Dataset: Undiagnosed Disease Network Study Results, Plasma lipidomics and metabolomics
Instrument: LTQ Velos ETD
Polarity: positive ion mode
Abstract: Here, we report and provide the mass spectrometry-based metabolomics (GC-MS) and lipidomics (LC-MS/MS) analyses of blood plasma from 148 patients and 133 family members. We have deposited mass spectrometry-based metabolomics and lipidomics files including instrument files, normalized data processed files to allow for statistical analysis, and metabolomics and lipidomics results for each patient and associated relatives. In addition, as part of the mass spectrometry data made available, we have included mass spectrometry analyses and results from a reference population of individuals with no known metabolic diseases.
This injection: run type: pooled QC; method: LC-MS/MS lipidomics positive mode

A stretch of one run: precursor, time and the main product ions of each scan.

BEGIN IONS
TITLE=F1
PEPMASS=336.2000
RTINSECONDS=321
95.1216 9
99.0405 7
101.1080 13
111.1382 5
113.1460 7
115.1568 7
130.9280 6
164.1341 6
177.1556 5
201.1822 5
218.2091 10
222.1706 10
248.1728 12
264.1936 5
272.3205 5
276.1604 14
278.2269 13
285.2021 6
300.2793 10
301.2371 12
318.2437 100
319.2268 32
END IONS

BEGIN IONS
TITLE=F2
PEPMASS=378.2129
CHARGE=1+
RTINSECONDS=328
97.1088 49
99.0375 82
101.1126 24
111.0690 34
113.0885 45
115.0710 56
123.0710 27
125.0450 19
156.1612 9
157.0767 44
171.1404 19
191.1232 11
194.9879 12
247.2259 9
248.1804 57
295.2344 13
318.3115 22
332.3258 10
343.2324 29
359.3838 11
360.2846 100
361.2132 98
END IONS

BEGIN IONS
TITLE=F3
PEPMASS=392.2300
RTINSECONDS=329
97.0485 19
99.1126 25
101.0952 13
109.1424 10
111.0840 12
113.0713 21
115.1156 13
127.1004 8
148.9786 10
157.0929 20
262.1335 9
280.1544 10
332.3365 10
333.2169 11
337.0175 12
341.3036 15
346.3335 10
356.1439 23
357.1720 38
374.2434 87
375.1177 98
392.2347 100
END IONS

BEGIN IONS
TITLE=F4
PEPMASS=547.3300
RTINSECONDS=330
342.3611 7
353.2856 7
377.4649 7
387.1638 8
417.2131 29
433.2999 9
443.3258 8
459.4266 17
470.3649 7
475.4370 7
487.3069 28
489.3738 14
501.4052 9
503.2363 16
511.3669 8
512.3497 27
528.7393 25
529.3810 100
530.3909 75
536.4395 9
538.2535 14
538.9691 13
END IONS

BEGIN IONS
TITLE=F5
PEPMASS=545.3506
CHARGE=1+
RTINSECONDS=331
279.1129 19
295.1646 19
355.2116 17
356.3409 12
369.1350 13
371.3086 12
413.3161 12
414.3614 18
415.2319 31
457.1912 24
471.2898 13
485.1007 32
487.3025 46
491.4954 16
499.4303 29
503.2562 20
507.3032 13
509.3460 21
510.4300 21
526.5869 27
527.3606 100
528.3499 51
END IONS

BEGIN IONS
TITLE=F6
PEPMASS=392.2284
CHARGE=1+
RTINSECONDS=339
97.0663 13
99.0780 19
101.0957 8
111.0419 9
113.0952 21
123.1291 9
148.9471 9
155.1882 7
157.0324 17
169.1719 7
262.2558 10
315.1713 10
329.2002 10
332.2707 10
336.9071 14
341.2506 6
356.4265 13
357.2209 23
373.6580 11
374.3191 73
375.2014 100
384.1375 6
END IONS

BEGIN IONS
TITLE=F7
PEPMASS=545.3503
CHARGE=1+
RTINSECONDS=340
271.1246 10
284.8242 10
297.1892 8
320.2610 7
341.2693 7
343.4056 9
345.1286 11
355.2564 7
357.2151 7
359.3286 15
365.2480 7
372.2742 8
413.2663 8
415.2387 11
431.3258 8
485.2987 14
487.2280 23
509.3875 12
510.3506 21
527.2908 100
528.3518 35
537.1024 9
END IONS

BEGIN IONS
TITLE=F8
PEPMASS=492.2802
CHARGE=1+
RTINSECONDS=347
104.1408 6
111.0932 5
112.9811 8
123.0312 8
141.0884 4
157.0476 8
179.1834 5
184.0280 19
248.2437 5
321.3120 4
362.1891 21
415.2601 4
417.3264 4
429.3246 4
432.2473 13
456.3673 6
457.2052 12
473.3207 13
474.3244 100
475.2030 34
483.8311 6
492.2763 56
END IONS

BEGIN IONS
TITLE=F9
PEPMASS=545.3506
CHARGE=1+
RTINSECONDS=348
123.0356 11
285.1501 11
325.1816 16
333.0479 11
355.2621 11
384.9582 12
415.3169 25
429.3027 10
455.3152 12
457.3235 12
467.1952 11
468.3175 12
473.3110 18
482.3209 13
485.3395 23
487.2211 29
501.5173 10
509.3191 10
510.5932 12
527.4639 100
528.3570 61
536.4490 16
END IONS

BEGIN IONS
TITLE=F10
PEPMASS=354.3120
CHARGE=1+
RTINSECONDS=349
103.1148 21
175.1495 13
216.1678 3
223.0873 3
224.1504 10
225.0844 4
226.1572 5
266.2481 5
275.2123 4
278.1901 4
292.0107 4
294.1346 7
295.2697 10
296.2338 13
308.1031 15
312.3592 4
318.2923 10
319.2763 6
336.2032 86
337.1992 36
345.2882 4
354.3159 100
END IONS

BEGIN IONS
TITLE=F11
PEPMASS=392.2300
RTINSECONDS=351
97.0984 18
99.0247 20
101.0917 9
113.0491 26
115.0885 11
123.0530 10
125.0241 8
127.1037 9
137.0541 9
138.9646 9
141.0344 10
148.9924 8
157.1214 24
169.1432 9
262.1635 10
280.2273 12
332.1315 9
341.2111 8
357.2354 28
373.3640 17
374.2740 100
375.1631 86
END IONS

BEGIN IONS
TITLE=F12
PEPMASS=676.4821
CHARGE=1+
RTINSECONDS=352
617.6866 13
618.4474 100
658.4197 4
659.4044 4
END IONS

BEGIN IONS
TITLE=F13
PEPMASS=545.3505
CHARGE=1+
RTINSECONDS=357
185.1940 16
211.2463 9
223.1247 10
269.2913 10
273.1346 14
299.1693 12
321.3980 11
355.2357 9
396.1989 10
431.2098 9
470.1656 10
485.1675 15
487.3245 17
499.4645 10
501.4691 11
509.4337 34
510.2972 20
515.4072 14
525.3321 14
526.5892 40
527.5039 100
528.4918 64
END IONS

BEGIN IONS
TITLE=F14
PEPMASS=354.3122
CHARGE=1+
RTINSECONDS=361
103.0656 16
115.9445 11
124.1392 7
137.0731 5
175.2025 9
183.1678 4
208.1240 5
222.2178 6
238.2216 7
254.1892 6
266.1301 6
278.2415 4
280.2742 7
282.0733 6
290.2653 4
294.1247 16
295.0764 11
296.2699 19
308.3507 18
318.2339 12
336.2469 100
337.2618 34
END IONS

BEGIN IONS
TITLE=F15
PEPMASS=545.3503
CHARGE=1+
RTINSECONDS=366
184.1731 27
186.2323 9
193.1249 11
197.1832 11
201.1619 15
225.2197 13
253.2069 12
256.9921 10
269.0822 9
285.1844 17
374.4273 13
415.2455 11
457.2782 14
469.4021 13
473.2905 11
490.5314 10
509.4155 14
510.5879 18
526.5075 71
527.4501 95
528.3718 100
529.1848 18
END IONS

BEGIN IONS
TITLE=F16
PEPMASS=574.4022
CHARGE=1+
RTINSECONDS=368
123.1241 11
175.1631 11
239.1405 13
255.2477 11
399.0322 11
401.1599 15
444.2364 23
455.4303 17
463.1593 12
487.3206 17
497.2774 16
514.3162 10
515.1019 15
516.0126 12
523.3914 18
529.4460 11
538.7383 12
539.3734 71
555.6750 17
556.8182 90
557.4580 100
565.4817 12
END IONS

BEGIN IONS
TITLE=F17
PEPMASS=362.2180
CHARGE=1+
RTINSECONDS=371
97.1341 18
99.0065 18
111.1288 7
113.0232 24
115.0948 6
123.1617 7
139.1090 5
141.1099 8
157.0919 12
191.1237 5
215.1441 8
232.1727 7
243.1185 5
285.2102 8
302.1403 8
307.1930 7
317.2533 6
327.2262 9
343.2569 6
344.2812 28
345.1604 100
362.2217 68
END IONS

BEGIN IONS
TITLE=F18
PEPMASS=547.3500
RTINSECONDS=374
137.1804 7
283.2321 6
288.3021 6
302.3248 5
361.3005 6
417.3537 16
419.2986 5
447.9626 7
452.4187 5
453.3775 5
459.4679 7
484.6799 6
485.5895 8
487.3399 25
489.4731 12
501.4581 14
503.5008 18
511.4689 19
512.4080 25
529.4635 100
530.4301 50
538.7010 6
END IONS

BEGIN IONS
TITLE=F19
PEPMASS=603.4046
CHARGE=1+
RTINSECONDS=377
283.1088 3
359.2336 3
413.2300 3
415.3484 4
473.3443 7
489.3023 3
505.2250 3
515.3443 4
543.2686 9
545.3104 100
557.4172 3
567.4095 7
568.2772 6
585.4144 36
586.3588 12
END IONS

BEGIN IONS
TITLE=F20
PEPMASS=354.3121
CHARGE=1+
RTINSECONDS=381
93.0198 7
103.0753 23
109.1003 6
116.0706 100
127.8630 6
191.1336 6
238.0461 6
242.8142 7
286.7117 5
329.9874 6
331.3237 7
336.2012 6
342.8380 5
END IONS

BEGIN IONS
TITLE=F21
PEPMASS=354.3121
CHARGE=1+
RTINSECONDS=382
103.1233 20
116.0822 29
123.1204 5
175.1325 13
200.2380 5
210.0981 5
222.1297 7
237.2303 8
240.1292 6
267.1548 6
280.1680 5
293.2593 6
294.2185 8
295.1471 11
296.2065 12
308.3698 24
310.2382 5
312.2941 6
318.3510 6
319.1258 5
336.2525 100
337.2254 37
END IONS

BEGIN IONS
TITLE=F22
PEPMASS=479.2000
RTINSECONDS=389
117.0100 23
127.0156 22
147.0208 21
165.0313 3
179.0470 16
195.0420 7
209.0576 16
211.0520 3
227.0684 9
243.0186 19
273.0292 100
323.1774 9
353.1883 14
479.1941 34
END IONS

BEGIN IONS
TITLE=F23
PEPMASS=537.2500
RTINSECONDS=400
304.9048 17
322.9154 17
340.2568 4
360.8377 5
419.8534 42
435.8484 9
436.8563 5
453.8582 8
477.8722 3
478.8665 100
537.2491 4
END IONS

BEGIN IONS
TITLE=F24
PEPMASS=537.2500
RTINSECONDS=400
267.1532 6
293.1498 8
307.1598 5
323.2834 6
335.3809 5
340.2253 7
350.9274 5
363.2503 8
365.1924 5
379.1898 7
407.1971 8
419.7658 49
435.2736 5
476.7778 9
479.0010 67
483.4314 6
491.3259 9
501.4520 20
502.3796 6
519.2901 100
520.1866 22
528.6795 6
END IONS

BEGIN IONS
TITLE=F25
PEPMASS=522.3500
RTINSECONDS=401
104.1070 3
184.0736 100
185.0771 40
186.0779 27
504.3367 5
522.3471 8
END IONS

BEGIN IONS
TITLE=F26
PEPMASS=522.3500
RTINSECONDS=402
184.0886 72
185.0766 31
186.0779 22
502.3210 3
503.4240 8
504.3504 100
END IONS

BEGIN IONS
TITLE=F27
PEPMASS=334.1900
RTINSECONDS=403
97.0984 27
99.0828 28
101.1149 27
111.0817 10
113.0640 38
115.0797 9
127.0758 15
157.1046 13
167.1578 13
169.1315 17
171.0717 30
205.2174 9
215.1994 10
274.1378 13
276.2605 10
280.3091 74
288.2458 12
298.3188 10
299.1636 12
306.2133 13
316.1508 79
317.1260 100
END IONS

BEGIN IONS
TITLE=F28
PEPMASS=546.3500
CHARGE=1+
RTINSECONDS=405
104.1069 45
105.1101 14
184.0735 100
185.0772 39
186.0778 23
528.3363 10
546.3459 19
END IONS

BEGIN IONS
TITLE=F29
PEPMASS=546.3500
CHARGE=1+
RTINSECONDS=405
184.0650 29
185.0729 9
186.0509 4
526.4305 4
527.3580 69
528.3137 100
529.3419 19
END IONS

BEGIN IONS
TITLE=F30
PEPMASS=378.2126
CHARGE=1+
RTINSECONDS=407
97.0938 37
99.0804 40
101.0856 28
111.0686 31
113.1210 21
115.0778 48
123.1032 30
131.0736 10
137.0244 27
141.1616 23
142.1139 12
155.1428 10
157.1494 39
159.2079 8
165.1124 8
195.1510 11
248.0855 26
291.9886 27
318.0359 16
343.2170 20
360.3013 100
361.2773 61
END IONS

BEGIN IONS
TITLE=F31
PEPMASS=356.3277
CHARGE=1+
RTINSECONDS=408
123.1055 9
181.1402 14
197.0026 7
204.1705 7
225.0530 10
240.1992 13
243.2669 7
256.2393 13
259.1499 7
267.0899 8
268.2836 17
281.1483 16
282.2302 13
283.2072 8
296.1495 24
297.1090 21
298.1689 10
299.1429 11
310.3581 17
320.3415 77
338.1448 94
339.2119 100
END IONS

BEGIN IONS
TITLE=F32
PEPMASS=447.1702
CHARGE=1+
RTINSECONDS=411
141.1614 6
157.1156 6
169.0913 7
209.2083 7
215.2341 6
216.2484 8
259.0638 7
272.2098 25
279.0615 7
280.0594 13
290.2340 5
318.1719 9
335.1208 20
336.1574 100
391.0629 32
392.0998 61
403.2546 6
412.4170 5
413.2579 8
429.3790 18
430.4564 28
431.2585 27
END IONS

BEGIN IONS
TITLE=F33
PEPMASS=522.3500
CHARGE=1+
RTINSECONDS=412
104.1070 43
105.1103 16
184.0737 100
185.0774 37
186.0781 27
504.3368 13
522.3466 27
END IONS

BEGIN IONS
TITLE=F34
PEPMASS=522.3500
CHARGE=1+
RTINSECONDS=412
184.0716 19
185.0814 7
186.1065 5
502.4790 4
503.4359 19
504.3614 100
END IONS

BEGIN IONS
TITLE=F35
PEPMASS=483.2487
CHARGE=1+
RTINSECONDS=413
104.1070 33
146.9821 24
184.0737 82
185.0774 6
337.2744 13
439.2229 3
464.3142 9
483.2491 100
END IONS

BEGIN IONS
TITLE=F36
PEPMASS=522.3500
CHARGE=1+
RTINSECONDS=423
184.0689 13
185.0430 6
186.0984 4
458.4523 5
461.2491 8
468.3920 5
486.4108 10
502.3062 3
504.3064 100
505.1088 4
END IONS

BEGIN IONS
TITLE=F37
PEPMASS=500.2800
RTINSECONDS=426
337.2745 4
439.2231 14
457.2335 100
500.2775 16
END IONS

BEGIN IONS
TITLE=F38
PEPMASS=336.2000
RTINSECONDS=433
97.1102 7
99.0793 7
101.0757 5
115.0749 11
123.1065 12
124.1138 11
164.1663 6
195.1625 4
208.2466 5
222.1560 11
247.2050 4
248.1476 7
262.2107 6
276.3030 12
277.1051 4
278.1898 8
280.1938 7
283.1249 5
290.2733 9
301.2397 13
318.2448 100
319.2244 44
END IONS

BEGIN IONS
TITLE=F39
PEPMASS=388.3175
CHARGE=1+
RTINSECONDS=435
269.2830 6
311.2327 3
325.0161 7
328.3187 3
343.2239 4
353.2577 9
370.2343 16
371.1966 100
END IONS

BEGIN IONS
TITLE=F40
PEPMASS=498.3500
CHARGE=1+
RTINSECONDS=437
104.1071 3
184.0735 100
185.0773 41
186.0780 32
END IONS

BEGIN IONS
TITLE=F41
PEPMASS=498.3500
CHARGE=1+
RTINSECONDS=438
184.1006 83
185.0657 36
186.0683 21
478.4119 5
479.4228 37
480.3695 100
498.3544 3
END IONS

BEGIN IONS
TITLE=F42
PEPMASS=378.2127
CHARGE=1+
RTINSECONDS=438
97.1118 52
99.0606 55
101.0839 32
113.0013 41
115.0621 78
121.1524 16
123.1321 21
141.0939 27
155.1575 16
156.9620 60
159.1545 24
191.2108 15
231.1953 14
248.2411 46
292.6849 45
318.1850 18
334.4059 15
342.3239 14
343.2432 24
359.6981 45
360.4039 100
361.1854 71
END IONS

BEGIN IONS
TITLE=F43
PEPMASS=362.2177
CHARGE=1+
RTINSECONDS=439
97.0752 15
101.0918 11
111.0792 6
113.0681 21
115.0737 11
123.1475 12
132.0977 7
135.1463 5
137.0971 5
139.0553 6
141.1487 8
157.1304 14
181.1525 5
232.1023 5
264.2845 5
302.2082 9
306.2306 13
311.3213 6
327.2932 11
334.1702 7
344.1179 47
345.2385 100
END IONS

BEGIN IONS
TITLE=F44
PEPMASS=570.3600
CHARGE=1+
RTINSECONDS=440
104.1070 50
184.0737 100
510.2676 7
511.2709 5
552.3459 10
570.3569 15
END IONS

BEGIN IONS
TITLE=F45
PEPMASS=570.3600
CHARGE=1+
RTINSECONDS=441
184.0659 16
510.2875 5
552.3721 100
553.4149 22
END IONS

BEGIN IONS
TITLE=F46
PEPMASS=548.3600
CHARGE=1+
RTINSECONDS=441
184.0809 25
185.0716 8
186.0171 3
528.3765 3
529.4171 59
530.4042 100
531.2650 4
END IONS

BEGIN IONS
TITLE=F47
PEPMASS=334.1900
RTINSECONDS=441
97.0644 100
99.0439 58
101.0594 59
109.0645 28
111.0800 34
113.0596 58
115.0754 53
131.0704 43
157.0876 22
169.0863 71
174.8769 20
215.1278 48
218.0139 18
250.8065 18
275.8994 22
316.1925 27
327.1295 18
331.2072 19
END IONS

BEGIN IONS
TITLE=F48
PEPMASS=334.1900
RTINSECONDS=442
97.0595 39
99.0690 18
101.1147 22
109.0526 24
113.0677 20
115.0928 25
123.1194 13
131.1163 15
141.0682 21
149.1221 29
157.1200 21
167.1189 12
169.1522 32
171.1952 25
204.1395 11
215.1870 14
257.1791 16
274.1534 22
298.3575 10
299.1755 13
316.2942 79
317.1708 100
END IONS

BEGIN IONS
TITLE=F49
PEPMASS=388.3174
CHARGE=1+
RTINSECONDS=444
169.1253 5
255.2389 5
269.2973 4
311.2369 5
343.3040 4
353.1900 14
370.2926 20
371.2136 100
388.3226 50
END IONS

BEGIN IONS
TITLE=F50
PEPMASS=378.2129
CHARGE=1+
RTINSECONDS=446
99.0627 51
101.0937 23
111.1333 18
113.0045 26
115.0261 42
123.0773 18
137.1473 11
139.1252 11
141.1609 17
155.1425 12
156.9966 37
170.9825 11
195.1896 16
231.0627 12
248.1664 24
318.1820 23
322.2209 9
342.2404 14
343.2052 20
359.3310 12
360.3255 82
361.2241 100
END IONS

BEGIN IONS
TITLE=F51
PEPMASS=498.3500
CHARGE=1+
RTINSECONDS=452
104.1069 40
105.1102 11
184.0736 100
185.0772 36
186.0780 22
479.3327 4
480.3358 9
498.3462 20
END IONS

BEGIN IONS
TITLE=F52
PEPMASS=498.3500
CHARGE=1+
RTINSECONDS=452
104.1243 7
184.1018 24
185.0825 8
479.3643 100
480.3012 30
END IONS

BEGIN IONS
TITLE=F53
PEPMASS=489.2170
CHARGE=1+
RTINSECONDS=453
377.0903 50
433.1439 100
471.4522 6
END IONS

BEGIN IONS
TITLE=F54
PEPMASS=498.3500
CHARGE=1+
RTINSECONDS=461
104.1069 50
105.1102 16
184.0736 100
185.0773 40
186.0779 36
480.3361 13
498.3463 32
END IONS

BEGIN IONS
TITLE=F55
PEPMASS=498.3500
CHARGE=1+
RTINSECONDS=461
104.1339 7
184.0757 25
185.0783 10
186.1136 6
478.4212 4
479.4121 42
480.3994 100
END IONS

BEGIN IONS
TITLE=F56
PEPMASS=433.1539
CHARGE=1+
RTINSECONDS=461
215.1230 9
223.1036 9
245.0429 10
271.2167 11
279.1187 27
321.0319 22
335.1691 76
377.0917 100
378.1232 4
415.3281 10
416.2378 4
END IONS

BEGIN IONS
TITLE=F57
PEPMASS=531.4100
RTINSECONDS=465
104.1069 53
105.1102 14
184.0736 100
185.0773 38
186.0780 28
513.3954 18
531.4052 81
END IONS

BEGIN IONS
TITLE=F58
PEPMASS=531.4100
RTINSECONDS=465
184.0558 28
185.0506 10
186.0550 5
511.4344 4
512.4060 65
513.3878 100
END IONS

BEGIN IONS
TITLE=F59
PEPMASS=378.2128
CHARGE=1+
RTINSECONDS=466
97.1115 24
99.0985 49
101.0543 10
111.1338 14
113.0289 20
115.0732 29
123.1083 19
139.1853 7
141.1038 14
151.1111 7
155.1372 9
157.0081 31
195.1416 16
196.1111 9
248.1722 22
318.2943 10
325.2802 9
332.1829 7
342.1591 10
343.1427 15
360.2392 83
361.2362 100
END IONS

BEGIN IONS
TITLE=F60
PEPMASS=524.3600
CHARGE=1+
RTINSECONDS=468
184.1172 25
185.1166 10
186.0802 4
504.4027 4
505.4300 42
506.3877 100
END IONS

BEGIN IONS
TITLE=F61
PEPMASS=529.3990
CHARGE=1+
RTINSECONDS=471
104.1070 40
105.1102 9
184.0737 100
185.0772 24
512.3928 12
END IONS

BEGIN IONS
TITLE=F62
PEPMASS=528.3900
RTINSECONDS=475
104.1070 53
184.0737 100
258.1107 3
510.3836 15
528.3942 46
END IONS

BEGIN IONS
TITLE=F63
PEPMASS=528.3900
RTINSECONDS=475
184.0956 21
510.3926 100
511.3469 6
END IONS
